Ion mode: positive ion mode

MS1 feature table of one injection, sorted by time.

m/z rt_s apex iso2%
185.092 713 1.3e5 -
194.118 713 1.2e5 -
191.066 713 1.1e5 -
190.107 713 9.8e4 -
133.061 713 9.2e4 -
129.066 713 9.0e4 -
184.082 713 6.8e4 -
154.074 713 6.6e4 -
172.024 713 6.3e4 -
143.082 713 6.0e4 -
320.108 713 5.9e4 -
184.081 713 5.6e4 -
174.998 713 4.8e4 -
167.082 713 4.4e4 -
905.916 715 7.9e4 -
164.103 715 7.4e4 -
623.317 715 6.5e4 -
163.080 715 4.8e4 -
100.112 716 7.5e4 -
284.099 716 5.1e4 -
484.116 716 4.9e4 -
307.083 718 4.3e5 -
262.050 718 4.1e5 -
641.149 718 2.3e5 -
270.148 718 1.8e5 -
618.163 718 1.2e5 -
157.170 718 1.1e5 -
231.043 718 9.2e4 -
175.181 718 8.7e4 -
117.114 718 7.9e4 -
766.774 718 5.4e4 -
250.051 718 5.2e4 -
70.570 718 4.9e4 -
340.028 718 4.6e4 -
89.107 718 4.5e4 -
207.109 718 4.5e4 -
669.078 719 1.9e5 41
657.124 719 1.5e5 -
146.165 719 1.4e5 -
590.089 719 1.4e5 -
454.097 719 1.1e5 -
651.114 719 9.6e4 -
613.210 719 6.5e4 -
298.187 719 5.9e4 -
324.085 719 5.7e4 -
270.058 721 5.4e4 -
248.076 722 2.1e5 -
195.025 722 1.3e5 -
236.051 722 7.7e4 -
380.075 726 8.3e4 -
263.087 727 3.8e5 -
245.077 727 1.2e5 -
711.125 727 4.4e4 -
249.072 729 2.3e5 -
428.084 730 1.0e5 -
990.915 730 4.5e4 -
506.945 732 3.7e5 21
466.013 732 8.0e4 -
194.016 732 6.4e4 -
338.064 732 6.3e4 -
506.959 733 3.0e5 -
523.972 733 2.3e5 -
323.058 733 1.3e5 -
363.051 733 1.3e5 -
364.098 733 1.3e5 -
201.039 733 1.1e5 -
528.926 733 6.6e4 -
97.029 733 4.7e4 -
312.092 733 4.6e4 -
563.949 733 4.4e4 -
528.942 735 8.8e4 -
564.998 735 7.4e4 -
215.081 735 7.2e4 -
569.954 735 6.6e4 -
152.057 735 5.9e4 -
604.922 735 4.6e4 -
621.938 735 4.4e4 -
142.939 736 7.3e4 -
189.160 738 1.5e5 -
310.008 738 1.4e5 -
362.985 738 5.1e4 -
384.077 739 1.1e5 -
292.982 739 7.0e4 -
389.032 739 7.0e4 -
314.964 739 4.9e4 -
322.992 741 6.1e4 -
215.016 742 5.8e4 -
341.003 744 9.4e4 -
297.056 744 5.8e4 -
384.967 744 5.4e4 -
628.066 747 5.1e4 -
606.085 749 1.9e5 -
369.249 749 1.6e5 -
546.988 749 1.4e5 -
507.962 749 5.1e4 -
505.960 750 3.2e5 -
527.941 750 9.2e4 -
505.975 750 8.2e4 -
522.988 750 5.9e4 -
112.051 750 4.8e4 -
356.075 752 8.0e4 -
384.053 752 5.8e4 -
116.071 753 2.9e5 -
115.087 755 8.5e4 -
188.055 758 1.6e5 -
438.183 758 1.3e5 -
811.050 758 5.4e4 -
789.076 758 5.0e4 -
83.060 759 2.4e5 -
351.151 759 2.1e5 -
369.089 759 9.5e4 -
362.071 759 4.9e4 -
148.061 761 5.3e5 -
364.146 761 2.9e5 -
288.082 761 2.4e5 -
159.040 761 2.2e5 -
289.066 761 2.1e5 -
70.350 761 1.6e5 -
649.135 761 1.4e5 -
409.156 761 1.1e5 -
88.039 761 1.1e5 -
476.199 761 1.1e5 -
84.044 761 9.0e4 -
245.077 761 8.5e4 -
598.075 761 7.0e4 -
70.349 761 5.1e4 -
136.039 761 5.0e4 -
425.151 761 4.9e4 -
270.072 761 4.6e4 -
131.045 761 4.6e4 -
539.164 763 1.4e5 -
655.144 763 9.2e4 -
366.031 764 5.2e4 -
350.057 766 2.5e5 -
392.082 766 1.0e5 -
292.988 766 9.8e4 -
255.097 766 7.0e4 -
372.038 766 5.7e4 -
199.143 767 5.9e4 -
144.102 769 3.3e5 -
424.102 770 2.1e5 -
340.063 772 8.6e4 -
146.165 775 2.8e5 -
306.075 776 5.0e5 5
328.058 776 1.1e5 -
330.072 776 8.4e4 -
129.139 776 6.5e4 -
309.079 783 1.7e5 -
643.943 789 5.2e4 -
586.994 790 4.5e5 15
545.983 790 1.8e5 -
562.994 790 1.7e5 -
563.977 790 1.5e5 -
567.948 790 1.3e5 27
585.960 790 8.7e4 -
567.964 790 5.1e4 -
561.944 790 4.3e4 -
545.968 792 3.4e5 -
467.108 792 7.1e4 -
988.468 792 6.8e4 -
581.005 792 4.5e4 -
152.057 794 1.5e5 -
598.068 794 8.3e4 -
988.706 795 6.5e4 -
405.009 795 5.2e4 -
583.963 795 4.3e4 -
988.588 801 8.1e4 -
177.087 801 7.8e4 -
988.411 804 5.7e4 -
988.470 808 5.9e4 -
129.102 812 8.5e4 -
952.409 812 5.4e4 -
988.352 812 5.0e4 -
779.243 814 7.4e4 -
988.764 814 7.0e4 -
988.529 814 6.2e4 -
366.214 814 5.6e4 -
191.077 814 5.6e4 -
84.081 814 4.5e4 -
246.181 815 4.4e5 -
154.124 815 2.7e5 -
199.091 815 1.5e5 -
136.100 815 1.1e5 -
177.109 815 9.9e4 -
90.095 815 8.8e4 -
154.130 815 7.5e4 -
259.149 815 5.0e4 -
137.117 817 9.8e4 -
988.646 817 8.7e4 -
779.881 817 8.3e4 -
714.391 817 6.5e4 -
857.468 820 1.2e5 -
857.769 820 6.4e4 -
952.631 820 4.8e4 -
857.368 822 1.3e5 -
779.700 825 1.8e5 -
714.976 825 1.4e5 -
780.064 825 6.0e4 -
952.743 825 5.2e4 -
714.642 826 2.3e5 -
779.517 826 2.2e5 -
714.475 826 1.2e5 -
234.982 826 1.2e5 -
857.168 826 7.7e4 -
714.558 828 1.9e5 -
779.608 828 1.9e5 -
779.791 828 1.4e5 -
715.059 828 7.2e4 -
70.065 829 4.9e4 -
857.569 831 1.1e5 -
779.973 831 8.8e4 -
779.426 832 1.7e5 -
779.335 832 1.1e5 -
857.669 832 7.3e4 -
360.032 834 9.4e4 -
366.040 835 2.3e5 -
70.065 835 1.5e5 -
857.870 835 5.1e4 -
665.128 835 5.1e4 -
407.054 835 5.1e4 -
304.066 837 1.4e5 -
185.118 837 8.6e4 -
952.520 837 7.9e4 -
385.072 837 6.8e4 -
388.022 837 6.6e4 -
146.165 839 4.5e5 -
714.725 839 2.8e5 -
857.268 839 1.2e5 -
75.075 839 6.2e4 -
347.071 839 4.6e4 -
276.071 839 4.5e4 -
175.125 842 2.7e5 -
138.105 842 9.9e4 -
70.065 843 2.1e5 -
714.892 843 1.5e5 -
185.134 843 1.2e5 -
175.131 843 7.5e4 -
187.131 845 9.5e4 -
988.703 845 8.0e4 -
157.109 845 5.9e4 -
185.062 845 5.8e4 -
946.177 845 4.4e4 -
175.127 846 2.9e5 -
175.113 846 2.7e5 -
116.071 846 9.9e4 -
175.106 846 9.0e4 -
367.093 846 8.9e4 -
213.075 846 6.8e4 -
386.206 846 6.7e4 -
175.133 846 4.8e4 -
175.101 846 4.6e4 -
359.238 846 4.4e4 -
123.040 848 2.8e5 -
167.104 848 1.3e5 -
381.220 848 6.3e4 -
371.212 848 6.0e4 -
235.056 848 5.8e4 -
349.230 848 5.8e4 -
175.143 848 4.7e4 -
73.063 848 4.3e4 -
184.130 849 3.3e5 -
158.092 849 3.2e5 -
175.180 849 1.7e5 -
185.136 849 1.6e5 -
185.118 849 1.4e5 -
185.193 849 7.8e4 -
166.065 849 6.1e4 -
237.081 849 5.6e4 -
179.090 849 4.9e4 -
709.790 849 4.7e4 -
186.134 849 4.5e4 -
207.109 851 3.2e5 -
175.111 851 2.6e5 -
219.083 851 2.6e5 -
130.098 851 2.3e5 -
75.075 851 1.2e5 -
229.091 851 1.1e5 -
248.123 851 5.6e4 -
710.220 851 4.7e4 -
175.057 852 1.4e5 -
238.115 852 1.1e5 -
185.060 852 7.3e4 -
253.096 852 6.4e4 -
175.129 854 1.1e5 -
124.041 854 4.4e4 -
97.991 854 4.3e4 -
83.060 855 2.3e5 -
124.087 855 2.2e5 -
175.181 855 1.0e5 -
139.018 855 8.6e4 -
202.180 855 5.9e4 -
185.196 855 5.2e4 -
185.137 863 7.4e4 -
128.954 866 2.8e5 -
125.038 866 5.3e4 -
82.014 868 4.3e4 -
349.040 869 6.6e4 -
371.022 869 6.1e4 -
366.066 871 9.5e4 -
428.036 877 5.4e4 -
142.948 880 8.1e4 -
164.067 882 3.0e5 -
136.062 883 3.3e5 -
104.071 883 2.0e5 -
152.057 885 5.1e4 -
710.077 896 5.0e4 -
180.045 907 4.7e4 -
128.954 913 3.0e5 -
128.954 928 2.8e5 -
144.982 928 2.6e5 -
257.933 930 5.9e4 -
172.133 945 2.1e5 -
152.047 952 4.3e4 -
119.082 961 4.8e4 -
276.195 970 2.2e5 -
322.910 970 4.3e4 -
89.107 975 4.8e5 -
128.954 975 3.4e5 -
241.154 975 4.6e4 -
400.887 975 4.6e4 -
277.199 975 4.5e4 -
163.071 977 1.5e5 -
144.928 978 1.2e5 -
176.103 995 9.2e4 -
139.018 997 7.6e4 -
346.982 1003 4.6e4 -
89.107 1023 4.2e5 -
164.103 1023 5.7e4 -
89.107 1028 3.5e5 -
378.900 1031 5.1e4 -
123.040 1032 2.4e5 -
122.006 1032 5.5e4 -
375.937 1037 7.6e4 -
176.139 1037 5.0e4 -
367.094 1039 4.4e4 -
274.994 1042 7.6e4 -
256.983 1042 4.4e4 -
351.937 1045 1.2e5 -
89.107 1046 4.5e5 -
166.090 1050 1.6e5 -
221.017 1050 4.9e4 -
452.881 1054 5.3e4 -
135.077 1059 5.0e5 -
273.960 1067 6.2e4 -
197.017 1070 9.0e4 -
135.077 1073 3.8e5 -
297.960 1073 7.7e4 -
179.035 1073 7.6e4 -
374.903 1076 1.2e5 -
72.081 1081 4.3e5 -
143.040 1081 1.1e5 -
296.926 1082 7.9e4 -
362.898 1082 4.6e4 -
120.972 1082 4.4e4 -
144.928 1084 2.1e5 -
186.944 1084 1.9e5 18
202.922 1084 6.5e4 -
164.930 1084 6.0e4 -
218.949 1084 4.6e4 -
226.937 1085 1.5e5 -
250.891 1085 6.8e4 -
268.893 1085 4.6e4 -
186.912 1085 4.4e4 -
72.081 1087 3.9e5 -
292.908 1087 1.2e5 -
358.880 1087 8.7e4 -
464.844 1088 7.7e4 -
570.809 1088 5.3e4 -
146.980 1090 3.3e5 -
158.165 1091 2.0e5 -
146.980 1095 3.4e5 -
245.233 1095 4.5e4 -
140.972 1096 1.6e5 -
286.928 1096 8.4e4 -
103.955 1096 5.2e4 -
484.895 1097 7.6e4 -
420.318 1097 7.3e4 -
180.964 1100 1.6e5 -
128.965 1102 2.4e5 -
168.952 1102 1.8e5 -
128.941 1102 1.4e5 -
84.963 1103 3.3e5 -
488.869 1103 2.8e5 -
168.940 1103 2.6e5 -
292.876 1103 1.8e5 -
75.200 1103 1.4e5 -
972.720 1103 1.3e5 -
210.943 1103 1.1e5 -
70.753 1103 1.0e5 -
75.055 1103 8.1e4 -
603.820 1105 4.1e5 -
340.860 1105 2.3e5 -
212.033 1105 1.9e5 -
590.855 1105 1.8e5 -
991.761 1105 1.4e5 -
877.745 1105 1.3e5 -
101.071 1105 9.3e4 -
398.872 1105 7.6e4 -
274.897 1106 4.4e5 -
235.011 1106 2.8e5 -
